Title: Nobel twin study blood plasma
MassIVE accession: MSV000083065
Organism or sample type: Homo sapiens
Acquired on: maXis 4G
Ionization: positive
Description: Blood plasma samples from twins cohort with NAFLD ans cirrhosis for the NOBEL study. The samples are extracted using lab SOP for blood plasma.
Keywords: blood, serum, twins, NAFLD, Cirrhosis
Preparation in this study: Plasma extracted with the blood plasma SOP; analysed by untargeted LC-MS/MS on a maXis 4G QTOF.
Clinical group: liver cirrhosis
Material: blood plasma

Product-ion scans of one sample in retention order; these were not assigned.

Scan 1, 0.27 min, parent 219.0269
82.9451;62 85.0286;73 85.0872;13 90.9780;48 131.0217;12 136.0062;22 149.0505;12 150.9766;16 158.9210;13 159.0342;14 159.0534;17 160.0369;100 161.0429;12 162.0487;95 163.0496;17 174.0124;15 177.0616;13 179.0201;11 189.1292;15 191.0451;13 206.0348;14 219.0291;52

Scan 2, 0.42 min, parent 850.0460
164.9582;7 167.9389;4 175.9906;4 182.9677;4 191.0750;4 203.0507;6 215.0355;4 226.9171;4 227.9306;7 236.9567;4 248.9171;7 270.9606;4 299.9322;4 319.9385;6 320.9220;5 431.9381;6 523.9587;7 583.9600;5 675.9886;8 808.0003;100 808.9963;20 850.0511;15

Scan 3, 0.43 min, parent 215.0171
86.0974;7 127.0231;14 127.0386;11 134.9812;7 143.1176;10 149.9405;6 150.8987;8 154.0843;11 167.9939;9 175.9755;9 189.0175;9 193.0209;9 204.1778;7 207.0142;5 215.0188;100

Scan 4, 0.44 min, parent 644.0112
140.0719;10 159.0087;9 159.0322;9 165.0101;9 176.0642;14 203.0523;13 212.9996;9 226.0416;8 280.9531;10 282.9368;13 292.9658;9 304.9254;9 316.1637;7 328.8971;12 352.8955;8 384.0148;9 426.9980;9 469.0692;10 480.9010;8 537.8979;9 551.9595;8 644.0135;100

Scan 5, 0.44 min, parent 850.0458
203.0533;3 245.9347;4 247.9359;3 299.9236;8 320.9261;4 328.9774;3 543.9702;4 655.9714;3 656.8741;3 693.9869;4 807.8892;3 807.9994;100 809.0066;12 809.9967;5 850.0476;13

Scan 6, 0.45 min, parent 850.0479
176.0674;5 204.0639;4 233.9071;3 245.9352;5 297.9276;3 299.9270;3 360.9294;4 411.9452;4 471.9626;4 675.9750;8 807.8893;4 807.9987;100 809.0064;13 810.0221;5 850.0490;14

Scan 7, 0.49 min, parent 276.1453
79.0649;9 98.0969;8 102.9490;9 112.0430;19 132.1037;13 145.0524;10 149.0216;18 161.0463;11 165.0902;9 172.0051;9 189.0054;10 200.0875;9 200.9977;9 215.0357;9 215.0839;9 216.9676;13 221.0003;9 230.1492;16 233.0318;11 234.0673;15 258.1302;16 276.1482;100

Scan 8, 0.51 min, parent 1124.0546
199.0695;5 201.1362;3 203.0530;100 204.0612;21 209.0958;6 221.0666;6 226.0736;4 306.2559;5 326.8720;4 361.9572;4 362.8336;4 399.0882;4 466.0372;4 657.9459;4 723.0943;4 916.9835;4 943.9858;61 944.9948;12 945.9979;7 963.9565;4 1038.0436;4 1039.9500;5

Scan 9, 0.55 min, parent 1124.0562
94.0681;4 146.0638;5 149.0222;4 188.0593;4 199.0087;4 199.0952;4 200.1284;5 201.0683;4 202.0861;4 203.0535;100 204.0611;24 227.0493;6 307.1027;4 445.8718;4 703.9711;4 711.3431;5 761.8753;4 784.9777;6 912.3964;4 943.9952;86 944.9877;12 962.1989;4

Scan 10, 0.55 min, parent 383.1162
86.0951;10 120.0835;9 120.9583;10 132.1019;20 147.9438;16 156.0022;9 158.9127;7 165.0595;14 176.0565;13 181.9382;7 199.9972;13 203.0486;91 204.0641;100 226.9790;16 233.9839;8 246.0445;9 251.1783;11 268.9653;10 314.9978;10 322.2599;13 337.0544;10 337.2177;12

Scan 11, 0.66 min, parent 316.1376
97.1025;4 118.9403;5 132.1086;6 136.9164;4 140.0635;5 143.0319;7 152.0534;8 185.9202;8 190.0051;9 193.1222;5 196.0917;24 196.9164;4 201.0742;11 239.2368;5 241.0299;8 245.8079;8 270.9086;4 272.1341;5 274.9923;5 278.0933;11 298.1324;5 316.1404;100

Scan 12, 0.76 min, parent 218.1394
83.9759;9 85.0266;19 86.0961;12 115.0038;8 128.0721;8 130.9792;8 131.9312;11 134.9758;8 145.0741;12 151.9580;8 152.9966;10 157.0472;9 158.9721;8 159.0645;8 159.9702;9 160.0695;11 161.0614;14 162.0117;11 181.1291;11 191.0175;16 195.0470;9 218.1420;100

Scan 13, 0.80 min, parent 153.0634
94.0649;12 123.0454;12 126.0155;8 134.9814;9 136.0430;7 153.0651;100

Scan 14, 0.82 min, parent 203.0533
84.0474;11 84.9627;40 93.9552;11 113.9658;12 118.9439;84 125.9721;12 134.9574;16 136.9557;39 141.9609;100 142.9705;14 145.0374;12 145.0664;38 154.9633;12 159.9705;97 163.0368;12 168.1143;14 171.0326;19 178.9969;30 179.0240;17 188.0589;13 198.0216;14 203.0531;84

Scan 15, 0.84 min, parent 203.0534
84.9582;45 113.9638;14 117.9639;14 118.9439;18 135.9457;14 136.9508;30 141.9594;45 142.9614;12 143.0006;25 143.9624;12 145.0681;26 157.0686;16 159.9709;41 160.9702;16 161.0097;24 162.0106;15 163.0281;27 177.0189;12 179.0020;19 179.9893;13 182.0096;12 203.0562;100

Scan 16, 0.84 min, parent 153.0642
78.9976;6 93.0285;5 116.0182;9 125.0018;6 125.0554;17 134.0599;5 134.9868;11 135.9462;14 136.0404;17 142.9433;4 153.0641;100

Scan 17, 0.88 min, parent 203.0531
84.9591;22 90.9466;13 113.9620;16 117.9669;12 118.9433;24 141.9581;44 143.0983;13 145.0149;13 145.0650;33 159.9693;100 160.0512;15 160.9925;35 161.9781;12 161.9928;17 163.0290;17 167.1065;12 168.9358;13 173.0668;12 177.9744;15 179.0007;17 181.0371;17 203.0523;80

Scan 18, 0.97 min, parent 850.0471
185.9511;3 210.0439;4 235.9783;3 243.9365;4 245.9398;11 247.9337;5 299.9288;3 319.9491;4 543.9614;3 600.0137;3 647.7383;3 675.9957;10 676.9626;4 807.8472;4 807.9979;100 808.8986;3 808.9978;11 850.0523;18

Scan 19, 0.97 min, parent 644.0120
168.9559;12 203.0478;7 213.9562;10 284.8148;6 299.0815;12 301.8557;8 337.9783;10 340.0419;6 351.9748;6 393.0065;10 432.9452;10 470.9761;16 478.8041;6 517.2387;7 520.5952;11 522.9435;9 536.8978;8 554.0233;11 582.0710;8 593.9276;10 605.9847;6 644.0062;100

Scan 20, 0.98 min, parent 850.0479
172.9864;3 189.9444;4 194.0007;3 215.9697;3 227.9297;3 243.9413;3 245.9402;9 246.9201;4 248.9163;4 317.9401;4 339.0095;5 348.9758;3 391.9346;4 429.9626;4 563.9644;3 583.9814;4 675.9796;10 807.7063;4 807.9198;5 807.9977;100 808.9966;21 850.0497;11

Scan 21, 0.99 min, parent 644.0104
169.0272;13 174.1125;13 218.1487;6 238.8627;8 268.8183;9 280.8364;8 312.8169;9 314.0021;13 323.0880;11 333.9097;12 380.8232;13 388.0190;9 451.4931;16 455.9645;9 486.0918;10 513.1989;5 541.0372;19 568.7011;5 607.0121;6 615.9477;7 644.0128;100

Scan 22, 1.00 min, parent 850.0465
112.0365;4 133.9806;4 245.9403;8 247.0056;6 254.9471;3 274.9662;3 317.9092;3 319.9351;7 359.9384;3 389.1188;4 411.9369;5 439.8109;4 539.2697;4 543.9598;4 675.9749;7 693.9916;4 768.0079;4 793.0317;4 807.8782;5 807.9974;100 809.0000;14 850.0571;20

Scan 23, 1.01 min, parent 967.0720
83.0158;7 149.0260;8 203.0607;9 212.9101;8 228.9098;7 229.8890;7 238.9548;12 239.0940;7 271.8333;7 290.0515;7 395.0586;11 409.3350;8 453.9449;9 505.1059;8 646.8516;11 674.3799;11 690.5781;9 739.2495;7 778.7877;11 904.7755;7 922.0079;100 923.0137;20

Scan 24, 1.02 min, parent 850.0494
139.9934;4 182.9716;4 228.9066;5 248.9196;8 528.9924;4 675.9823;4 677.9956;3 807.9991;100 809.0047;15 809.9933;4 850.0427;15

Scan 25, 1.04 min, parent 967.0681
210.0484;9 212.9147;8 262.9529;7 307.1384;6 321.9278;6 350.0627;6 396.8782;7 431.9753;9 453.9583;6 479.8789;7 564.9950;7 620.9089;6 628.4543;7 629.0494;7 643.3116;6 786.0159;8 789.9973;7 803.7086;6 838.0358;6 921.9454;11 922.0120;100 923.0203;20

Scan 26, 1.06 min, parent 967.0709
244.9262;12 247.9287;6 250.9163;7 259.9353;9 264.9341;7 330.0619;8 342.9871;7 378.8365;7 399.0086;6 413.9484;7 445.1234;6 453.9239;6 540.3262;6 545.9539;6 565.9561;7 583.7813;6 741.4729;8 766.3606;10 803.4668;7 921.7706;15 922.0105;100 922.9976;8

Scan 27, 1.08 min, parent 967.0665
107.0300;7 232.9215;6 267.9935;5 321.9260;7 339.9392;9 533.4594;7 585.9609;6 657.9612;6 667.5858;6 677.9798;12 694.8254;6 698.9553;7 702.6116;9 702.9410;8 756.3839;5 764.0564;6 769.9651;5 789.9841;15 921.3585;6 922.0155;100 923.0244;24 940.9754;5

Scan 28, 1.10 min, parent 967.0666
157.0858;6 168.0855;5 210.9262;7 211.0559;6 229.9212;5 243.9435;6 247.9342;11 318.9129;6 353.1423;8 480.7331;6 514.1995;6 519.4963;6 546.5385;9 655.9709;6 677.9786;10 740.0781;6 743.4321;9 922.0029;100 922.8705;6 923.0028;14 924.0252;10 960.2189;7

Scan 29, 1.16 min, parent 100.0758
79.0198;14 100.0759;100

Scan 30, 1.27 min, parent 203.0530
84.9600;11 97.9680;9 118.9428;19 136.9533;22 141.9594;57 143.9980;5 145.0657;38 146.0681;10 154.9665;6 159.9695;37 160.9700;6 161.0138;14 162.0093;6 163.0025;6 163.9461;5 176.9842;6 177.9823;10 179.0019;8 179.0235;8 181.0380;6 188.0688;14 203.0542;100

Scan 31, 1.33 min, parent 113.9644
87.0442;16 108.9610;12 112.1140;8 113.9643;100

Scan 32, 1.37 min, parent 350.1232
115.0217;8 120.0809;9 120.9062;8 137.0102;9 176.0628;9 180.0650;11 182.1011;8 196.9910;9 203.0585;8 230.0750;12 235.0336;8 250.0124;11 252.1005;7 253.0217;9 259.0412;8 262.0402;8 266.0139;10 288.9715;8 314.1133;7 346.2024;7 348.1150;7 350.1247;100

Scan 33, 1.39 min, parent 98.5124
77.9981;15 82.9970;15 87.0045;100 88.0264;9 96.0076;15

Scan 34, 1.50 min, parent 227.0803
96.0043;12 115.0495;12 117.9636;13 125.9823;18 128.9514;27 141.9598;20 155.1231;12 157.9970;17 159.9693;15 162.1039;12 162.9704;13 164.0037;16 169.0515;10 171.0008;12 173.0651;12 183.0891;18 183.1145;16 185.0872;14 193.0394;18 205.0011;14 210.0513;31 227.0799;100

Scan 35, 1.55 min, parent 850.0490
150.8202;4 154.1053;4 164.9550;5 205.1000;9 225.9337;7 227.0821;8 236.9614;7 238.9149;5 245.9394;11 248.9174;12 254.9720;4 319.9284;8 413.0052;4 419.0710;7 543.9703;7 587.6547;5 667.1403;5 675.9838;8 807.8863;5 808.0023;100 808.9986;17 850.0470;21

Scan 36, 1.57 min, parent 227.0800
86.0967;6 105.9353;7 113.9615;6 125.9922;6 130.0643;6 141.9371;6 141.9876;8 143.9969;7 144.9617;5 151.0442;5 161.0433;5 163.0024;6 167.1115;6 182.0552;7 183.9254;8 184.9615;14 185.9648;5 203.9668;5 204.9657;8 210.0555;11 223.0576;6 227.0807;100

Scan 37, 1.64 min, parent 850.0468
175.0373;6 175.9874;7 196.1014;4 210.9101;4 225.9315;6 227.9255;12 245.9415;3 299.9295;6 317.9386;5 318.9644;3 319.9289;7 372.9967;5 442.9300;4 563.9366;4 585.8256;5 647.0919;4 655.9841;4 675.9837;7 688.5468;4 808.0015;100 809.0097;17 850.0540;28

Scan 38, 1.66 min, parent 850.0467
145.0534;5 175.0382;7 212.9140;5 227.9301;4 228.9116;11 243.9384;4 245.9354;12 249.9407;4 250.9168;12 344.9389;5 431.9546;5 440.9958;6 530.7101;5 543.9575;9 675.9722;6 682.6045;4 699.9648;5 807.7974;5 808.0003;100 808.7697;6 809.0049;22 850.0492;28

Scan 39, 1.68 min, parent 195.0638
80.9796;16 82.0580;15 85.0652;10 90.0645;16 102.9703;21 109.0994;15 116.9272;14 124.9859;15 135.0094;15 135.0471;48 136.0803;12 137.0348;11 137.0568;22 148.9743;10 149.0796;12 153.0488;13 172.0045;18 172.9499;9 172.9877;15 179.1111;10 192.0570;16 195.0639;100

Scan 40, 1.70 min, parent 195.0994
84.0807;10 107.0522;9 118.9432;5 126.8467;11 136.9808;11 139.0704;8 153.0594;15 154.9864;12 165.0490;15 170.9972;8 171.0680;8 177.1094;7 190.9997;12 195.1004;100

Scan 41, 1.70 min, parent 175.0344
105.8677;5 125.0638;17 128.0814;7 130.1008;12 134.9617;10 135.0257;12 136.0755;13 140.1153;12 141.0926;9 146.9960;13 150.9762;9 152.9648;8 154.0049;14 156.1058;11 157.0234;10 159.0970;13 163.0641;13 169.1131;17 175.0354;100

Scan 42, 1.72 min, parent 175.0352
83.0466;9 84.9584;6 99.0439;10 99.0843;7 100.9739;9 114.0895;9 120.9222;12 129.9812;8 133.9269;7 134.9573;3 156.9913;7 157.9696;6 159.1040;5 160.0471;11 175.0356;100

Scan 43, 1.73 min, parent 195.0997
84.9594;6 105.0356;8 107.0487;6 124.9885;9 135.0415;14 135.0679;10 136.0493;7 148.0696;6 149.0676;7 158.9712;6 172.0302;6 172.9797;7 186.9692;8 195.0976;100

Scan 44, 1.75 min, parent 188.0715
96.9268;10 105.9342;8 106.9345;10 116.9542;8 118.0636;33 118.9428;14 143.0722;28 144.0197;8 144.0583;8 145.0279;9 146.0598;28 147.0646;8 162.0541;20 163.9417;11 164.9513;10 169.0891;14 171.9883;8 174.1162;13 177.9738;8 179.0629;8 185.0868;10 188.0695;100

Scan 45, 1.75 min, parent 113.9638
96.0543;10 97.0631;8 113.9641;100

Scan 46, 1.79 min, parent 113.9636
89.9634;16 90.9473;20 91.9491;11 96.0786;14 99.0293;17 100.9940;6 113.9661;100

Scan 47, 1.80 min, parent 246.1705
83.0480;3 85.0283;69 86.0342;5 123.0804;4 128.0226;5 139.0752;3 145.0132;5 146.0594;5 156.9759;3 157.9885;5 158.0519;4 158.9762;3 161.9628;3 173.9961;4 183.0340;5 184.0476;3 187.0912;5 188.0772;4 188.0992;3 191.1258;5 213.1137;4 246.1733;100

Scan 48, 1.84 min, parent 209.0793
106.9981;30 108.0796;36 108.9852;34 110.9776;19 125.9848;55 126.9535;26 149.0848;24 149.8388;34 153.0199;28 165.0547;15 167.9771;42 169.0284;27 173.0645;25 180.0800;100 182.0941;49 183.1011;26 188.0076;43 190.0782;21 193.1240;20 195.1139;32

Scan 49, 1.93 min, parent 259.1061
125.0567;28 143.0955;58 157.0194;49 157.0865;34 158.9758;100 165.0059;60 166.9011;43 166.9990;48 169.9854;63 176.9778;45 182.9415;34 185.0236;46 199.1358;42 221.0374;37 235.0436;21 237.0207;54 241.0922;46 250.0231;39 257.2436;28

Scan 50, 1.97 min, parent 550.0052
115.9643;43 131.9747;22 166.9370;29 191.0704;17 202.9640;16 212.9548;15 249.9373;22 287.1427;14 349.9792;18 359.9430;17 413.1247;15 466.9012;15 489.9264;15 498.4992;26 507.4939;28 518.5044;29 519.0025;15 519.9717;17 526.9992;100 527.9940;15 528.4753;19 547.9325;15

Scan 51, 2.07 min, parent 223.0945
113.9626;12 121.0109;16 136.9551;14 149.0263;15 159.0333;11 162.0772;14 166.1564;13 176.9832;10 177.9532;16 177.9843;19 181.0923;12 182.9843;10 200.0970;10 200.9725;10 206.1163;14 216.9728;19 217.9718;12 223.0977;100

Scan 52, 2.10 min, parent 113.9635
90.9454;7 95.0859;9 113.9648;100

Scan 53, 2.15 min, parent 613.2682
124.9931;5 184.8604;7 251.0799;5 298.1303;7 307.8827;5 346.9792;5 356.0816;6 363.0302;5 418.2636;6 419.9410;7 437.2376;100 438.1957;5 438.2390;33 453.9532;5 496.4464;5 503.2433;5 515.3033;5 524.3760;6 556.2624;5 562.6656;7 610.3172;10 613.2626;84

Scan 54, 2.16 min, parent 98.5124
77.9986;24 82.9991;23 87.0043;100 90.9459;15 96.0093;37

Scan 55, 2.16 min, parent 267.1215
101.9581;7 115.0452;14 130.0254;14 131.0515;8 132.9022;10 144.9559;7 169.0575;8 179.1069;33 187.0155;12 193.0804;12 194.9250;10 207.9439;6 209.0852;11 221.1210;22 237.9547;8 240.0335;11 240.0720;7 249.1051;8 249.1439;8 251.0185;9 254.9999;12 267.1212;100

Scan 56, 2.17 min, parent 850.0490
137.9886;5 227.9347;4 227.9619;4 228.9098;4 236.9625;4 250.0730;3 299.9307;7 301.0835;3 307.9762;4 319.9223;3 322.8394;4 341.0186;3 431.9467;6 557.9005;3 608.0031;3 655.9982;3 675.9689;9 744.2745;3 759.0270;4 808.0012;100 808.9835;12 850.0449;19

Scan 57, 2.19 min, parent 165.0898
84.9622;16 96.0194;14 102.9671;13 111.0383;13 121.0653;11 124.0918;11 125.9920;19 136.0777;11 146.0254;4 153.0543;9 165.0889;100

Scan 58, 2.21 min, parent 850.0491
225.9318;4 227.9310;11 228.9028;3 232.9249;4 245.9421;4 248.9113;5 252.1860;4 254.8655;3 341.9128;5 431.9515;4 459.9198;4 465.0520;3 469.3839;3 543.9664;8 589.0897;4 628.0329;4 675.9798;9 677.9737;3 693.9886;3 808.0027;100 809.0034;13 850.0471;12

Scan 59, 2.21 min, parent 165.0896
84.9604;12 117.8996;13 122.0182;9 123.0183;9 123.0924;11 125.0021;10 143.0162;10 143.9941;12 149.0466;10 149.1164;9 161.9994;10 165.0891;100

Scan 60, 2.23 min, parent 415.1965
86.0981;65 89.0612;12 110.0703;44 123.1178;13 132.1020;100 169.0781;16 201.1258;29 216.1234;19 219.1338;60 220.1410;13 261.1165;12 296.1528;23 297.1577;17 306.1158;14 324.1426;51 335.1564;11 349.6506;31 350.1481;13 383.6835;14 406.1921;25 406.6942;17 413.2689;15

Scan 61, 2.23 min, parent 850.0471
147.9527;3 247.9353;5 299.9228;7 319.9380;3 563.9714;3 694.0174;3 695.9808;5 808.0013;100 809.0093;13 850.0490;13

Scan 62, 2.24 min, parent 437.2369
86.0982;3 114.9486;3 158.9946;3 176.1021;3 186.9426;3 204.0885;3 218.0305;4 225.1003;3 252.0930;3 311.0622;3 319.0834;5 347.1076;5 347.1450;3 351.1237;4 354.0710;3 373.1805;3 382.9927;3 390.1047;3 397.0408;3 416.2485;4 434.7782;4 437.2362;100

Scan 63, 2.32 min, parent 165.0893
77.0418;17 84.9594;37 95.0469;11 102.9488;14 118.9739;10 120.0816;8 132.0260;15 132.0448;10 132.1020;4 143.0239;16 143.9884;4 144.0883;19 156.9605;12 165.0888;100
